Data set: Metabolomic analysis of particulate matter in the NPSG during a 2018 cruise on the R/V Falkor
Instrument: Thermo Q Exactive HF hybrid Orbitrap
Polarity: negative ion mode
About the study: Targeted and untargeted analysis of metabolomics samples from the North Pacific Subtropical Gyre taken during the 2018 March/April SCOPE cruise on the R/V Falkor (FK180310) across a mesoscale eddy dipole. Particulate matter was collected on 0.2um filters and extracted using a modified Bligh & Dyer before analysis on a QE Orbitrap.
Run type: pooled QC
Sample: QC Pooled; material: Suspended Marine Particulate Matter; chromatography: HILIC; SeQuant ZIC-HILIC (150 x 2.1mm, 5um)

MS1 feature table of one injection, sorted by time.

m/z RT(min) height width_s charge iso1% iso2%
144.056 19.35 3.2e5 14 - - -
160.051 19.35 3.1e5 14 - - -
146.035 19.35 3.1e5 16 - - -
172.062 19.35 2.9e5 10 - - -
61.017 19.35 2.6e5 6 - - -
190.073 19.35 2.5e5 12 - - -
120.019 19.35 2.4e5 14 - - -
150.030 19.35 2.4e5 13 - - -
135.055 19.35 2.4e5 17 - - -
201.078 19.35 2.3e5 42 - - -
203.093 19.35 2.3e5 7 - - -
210.078 19.35 2.0e5 12 - - -
188.057 19.35 1.9e5 26 - - -
193.073 19.35 1.9e5 30 - - -
139.050 19.35 1.9e5 24 - - -
176.046 19.35 1.7e5 13 - - -
184.062 19.35 1.7e5 18 - - -
179.057 19.35 1.7e5 19 - - -
117.019 19.35 1.5e5 12 - - -
191.057 19.35 1.5e5 24 - - -
200.094 19.35 1.4e5 16 - - -
200.057 19.35 1.4e5 14 - - -
133.059 19.35 1.4e5 34 - - -
137.046 19.35 1.4e5 13 - - -
119.060 19.35 1.3e5 13 - - -
203.057 19.35 1.2e5 11 - - -
154.061 19.35 1.1e5 14 - - -
84.008 19.35 1.1e5 5 - - -
162.030 19.35 1.0e5 15 - - -
110.024 19.35 9.6e4 18 - - -
229.084 19.35 7.6e4 12 - - -
98.966 19.36 1.4e5 21 - - -
149.035 19.38 1.0e5 6 - - -
199.170 19.38 9.1e4 5 - - -
98.035 19.39 1.7e5 11 - - -
174.067 19.39 1.7e5 44 - - -
283.264 19.39 1.6e5 78 - - -
204.089 19.39 1.5e5 7 - - -
160.062 19.39 1.3e5 7 - - -
157.015 19.39 1.3e5 18 - - -
217.073 19.39 1.3e5 9 - - -
101.034 19.39 1.1e5 10 - - -
112.039 19.39 7.7e4 6 - - -
137.939 19.41 7.8e4 6 - - -
125.899 19.44 1.2e5 30 - - -
198.956 19.45 8.4e4 10 - - -
89.013 19.47 2.1e5 18 - - -
129.055 19.49 1.1e5 19 - - -
117.019 19.49 1.1e5 7 - - -
228.089 19.50 1.4e5 10 - - -
135.030 19.50 1.3e5 7 - - -
121.028 19.52 1.3e5 46 - - -
84.008 19.52 1.1e5 19 - - -
60.974 19.55 1.9e5 20 - - -
179.057 19.55 1.2e5 24 - - -
220.944 19.55 1.1e5 20 - - -
96.976 19.56 1.0e5 7 - - -
60.957 19.58 3.1e5 18 - - -
227.300 19.58 2.0e5 30 - - -
89.023 19.58 9.8e4 9 - - -
346.872 19.59 1.3e5 8 - - -
166.054 19.59 9.0e4 14 - - -
140.965 19.62 3.5e5 33 - - -
129.091 19.62 9.8e4 6 - - -
155.999 19.64 1.4e5 13 - - -
191.093 19.64 1.1e5 16 - - -
238.949 19.64 7.7e4 9 - - -
94.963 19.65 7.5e4 14 - - -
150.959 19.65 7.4e4 8 - - -
61.002 19.69 3.8e5 13 - - -
256.947 19.69 1.7e5 59 - - -
249.970 19.72 1.2e5 6 - - -
154.061 19.72 9.7e4 6 - - -
228.089 19.72 9.5e4 9 - - -
227.304 19.73 1.8e5 22 - - -
95.979 19.73 1.4e5 36 - - -
199.170 19.75 1.3e5 13 - - -
203.093 19.75 1.1e5 7 - - -
119.060 19.75 8.7e4 6 - - -
61.027 19.76 3.1e5 34 - - -
108.056 19.76 1.7e5 15 - - -
135.970 19.76 9.6e4 18 - - -
155.999 19.76 9.5e4 5 - - -
213.073 19.78 1.0e5 17 - - -
125.899 19.79 1.1e5 23 - - -
105.935 19.79 1.1e5 34 - - -
208.950 19.79 8.0e4 15 - - -
76.003 19.82 1.7e5 19 - - -
72.992 19.82 1.1e5 8 - - -
200.094 19.84 1.1e5 10 - - -
108.039 19.84 9.7e4 6 - - -
129.055 19.84 8.3e4 13 - - -
60.870 19.85 5.6e5 18 - - -
101.023 19.85 1.2e5 15 - - -
139.050 19.87 2.0e5 15 - - -
94.004 19.87 1.8e5 15 - - -
110.043 19.87 1.7e5 34 - - -
135.019 19.87 1.3e5 9 - - -
164.082 19.87 1.0e5 6 - - -
118.040 19.89 4.4e5 7 - - -
61.010 19.89 1.5e5 25 - - -
133.059 19.89 1.4e5 12 - - -
60.967 19.90 5.5e5 10 - - -
191.093 19.90 1.1e5 6 - - -
129.091 19.90 9.4e4 12 - - -
173.082 19.98 1.8e5 6 - - -
61.009 19.98 1.5e5 17 - - -
272.924 19.98 1.1e5 9 - - -
203.093 19.98 1.1e5 16 - - -
127.050 19.99 1.9e5 38 - - -
120.019 19.99 1.3e5 29 - - -
87.019 19.99 1.2e5 7 - - -
78.918 20.01 1.5e5 58 - - -
150.959 20.01 1.3e5 16 - - -
198.956 20.01 1.2e5 9 - - -
110.024 20.01 1.0e5 17 - - -
228.089 20.02 1.1e5 16 - - -
89.013 20.04 1.3e5 6 - - -
125.035 20.05 3.9e5 9 - - -
61.017 20.05 3.8e5 6 - - -
135.030 20.05 1.7e5 15 - - -
193.073 20.05 1.6e5 17 - - -
98.035 20.05 1.5e5 30 - - -
108.056 20.05 1.3e5 6 - - -
227.301 20.07 2.1e5 18 - - -
94.963 20.07 1.1e5 6 - - -
61.027 20.09 2.4e5 12 - - -
230.104 20.10 8.7e4 10 - - -
112.039 20.12 8.9e4 8 - - -
144.974 20.12 6.8e4 10 - - -
135.944 20.13 5.3e5 43 - - -
60.957 20.13 3.3e5 19 - - -
101.034 20.13 1.5e5 55 - - -
67.029 20.15 2.3e5 50 - - -
272.925 20.15 1.0e5 6 - - -
184.937 20.16 1.9e5 40 - - -
151.051 20.16 1.3e5 6 - - -
160.062 20.16 1.2e5 30 - - -
98.966 20.16 1.0e5 17 - - -
108.019 20.18 4.1e5 12 - - -
173.083 20.18 2.7e5 8 - - -
135.055 20.18 2.3e5 34 - - -
174.078 20.18 1.7e5 7 - - -
115.014 20.18 1.0e5 6 - - -
213.089 20.18 9.4e4 16 - - -
104.024 20.19 1.2e5 19 - - -
94.040 20.19 1.1e5 8 - - -
125.899 20.19 9.9e4 16 - - -
61.027 20.21 2.8e5 30 - - -
135.030 20.21 1.0e5 6 - - -
150.066 20.22 5.5e5 10 - - -
133.051 20.22 5.2e5 25 - - -
187.062 20.22 4.6e5 6 - - -
160.051 20.22 4.2e5 9 - - -
144.056 20.22 3.9e5 10 - - -
149.046 20.22 3.5e5 10 - - -
133.040 20.22 3.5e5 5 - - -
146.071 20.22 3.2e5 8 - - -
173.046 20.22 3.2e5 9 - - -
172.062 20.22 3.0e5 14 - - -
202.073 20.22 2.8e5 10 - - -
89.013 20.22 2.8e5 9 - - -
201.078 20.22 2.7e5 12 - - -
137.940 20.22 2.6e5 27 - - -
94.029 20.22 2.3e5 28 - - -
198.078 20.22 2.2e5 10 - - -
61.003 20.22 2.2e5 18 - - -
188.057 20.22 2.1e5 8 - - -
228.089 20.22 2.1e5 7 - - -
120.019 20.22 2.0e5 8 - - -
227.302 20.22 2.0e5 16 - - -
184.062 20.22 1.8e5 6 - - -
108.056 20.22 1.7e5 8 - - -
225.089 20.22 1.5e5 16 - - -
203.093 20.22 1.5e5 7 - - -
176.046 20.22 1.5e5 6 - - -
210.078 20.22 1.4e5 7 - - -
158.046 20.22 1.4e5 6 - - -
142.040 20.22 1.4e5 16 - - -
255.100 20.22 1.3e5 6 - - -
165.077 20.22 1.3e5 31 - - -
159.030 20.22 1.2e5 7 - - -
199.062 20.22 1.2e5 7 - - -
117.045 20.22 1.2e5 7 - - -
243.100 20.22 1.1e5 9 - - -
128.034 20.22 1.0e5 10 - - -
196.063 20.22 7.2e4 10 - - -
162.066 20.24 4.8e5 10 - - -
146.035 20.24 3.0e5 9 - - -
129.091 20.24 1.1e5 10 - - -
158.007 20.24 8.9e4 6 - - -
121.040 20.25 5.4e5 11 - - -
107.043 20.25 5.2e5 20 - - -
189.078 20.25 4.9e5 10 - - -
93.008 20.25 4.8e5 9 - - -
90.009 20.25 4.3e5 9 - - -
99.019 20.25 3.1e5 16 - - -
140.046 20.25 2.6e5 10 - - -
216.089 20.25 2.5e5 10 - - -
138.030 20.25 2.5e5 24 - - -
